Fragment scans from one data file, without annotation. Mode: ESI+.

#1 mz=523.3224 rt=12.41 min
[97.066, 2]; [119.087, 32]; [119.088, 4]; [120.091, 2]; [507.292, 2]; [507.371, 2]; [508.297, 3]; [508.304, 7]; [508.307, 2]; [509.309, 3]; [509.320, 1]; [521.492, 2]; [523.323, 37]; [523.327, 100]

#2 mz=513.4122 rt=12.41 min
[270.210, 3]; [479.315, 11]; [511.387, 14]; [513.411, 100]

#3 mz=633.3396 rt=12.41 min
[127.039, 37]; [173.094, 14]; [317.857, 17]; [361.882, 20]; [375.971, 17]; [438.512, 17]; [479.318, 16]; [631.109, 18]; [631.379, 19]; [631.621, 16]; [633.334, 67]; [633.338, 41]; [633.342, 100]; [633.346, 38]

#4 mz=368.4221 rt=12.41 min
[198.184, 5]; [271.320, 4]; [368.426, 100]

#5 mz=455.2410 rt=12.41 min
[102.095, 10]; [130.161, 14]; [142.942, 10]; [142.955, 10]; [144.940, 10]; [297.165, 6]; [339.134, 11]; [397.216, 8]; [403.355, 8]; [413.267, 9]; [455.234, 32]; [455.241, 59]; [455.244, 100]

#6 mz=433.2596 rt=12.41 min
[313.317, 4]; [353.303, 72]; [353.306, 100]; [354.299, 5]; [354.302, 5]; [354.305, 9]; [354.308, 11]; [354.311, 12]; [354.314, 8]; [377.075, 6]

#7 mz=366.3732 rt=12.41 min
[95.084, 21]; [97.102, 24]; [114.092, 20]; [125.135, 13]; [240.234, 13]; [251.274, 13]; [331.337, 17]; [331.340, 19]; [349.349, 24]; [350.351, 16]; [366.369, 33]; [366.372, 40]; [366.375, 60]; [366.378, 100]

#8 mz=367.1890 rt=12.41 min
[109.101, 14]; [142.940, 12]; [142.942, 8]; [151.152, 16]; [349.305, 10]; [350.271, 4]; [367.192, 100]

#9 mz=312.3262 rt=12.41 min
[100.076, 15]; [102.092, 4]; [116.108, 5]; [312.328, 100]

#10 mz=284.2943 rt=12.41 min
[98.105, 100]

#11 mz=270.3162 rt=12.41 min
[186.222, 1]; [186.224, 1]; [186.226, 1]; [270.317, 20]; [270.319, 100]

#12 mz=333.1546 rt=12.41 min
[107.967, 6]; [107.970, 6]; [116.054, 8]; [124.027, 6]; [143.975, 7]; [156.995, 5]; [190.907, 2]; [259.123, 4]; [291.866, 4]; [333.151, 20]; [333.154, 100]; [333.157, 60]

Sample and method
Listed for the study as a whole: Penicillium atramentosum, Vibrio cholerae O1 biovar El Tor
MS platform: timsTOF fleX
Preparation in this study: LC-TIMS-MS/MS and MALDI-TIMS-qTOF imaging on a timsTOF fleX; samples at 1 mg/mL in methanol.
Study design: Raw timsTOF fleX data were converted to open formats (mzML, imzML) with the TIMSCONVERT workflow to preserve ion mobility data. Samples include extracts from Penicillium atramentosum and Vibrio cholerae, alongside a methanol solvent control.
This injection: method: timsTOF fleX
Study: TIMSCONVERT Raw Data LC-TIMS-MS/MS MALDI-TIMS-qTOF-DD MAALDI-TIMS-qTOF-IMS
Tags: timsconvert, penicillium, vibrio cholerae
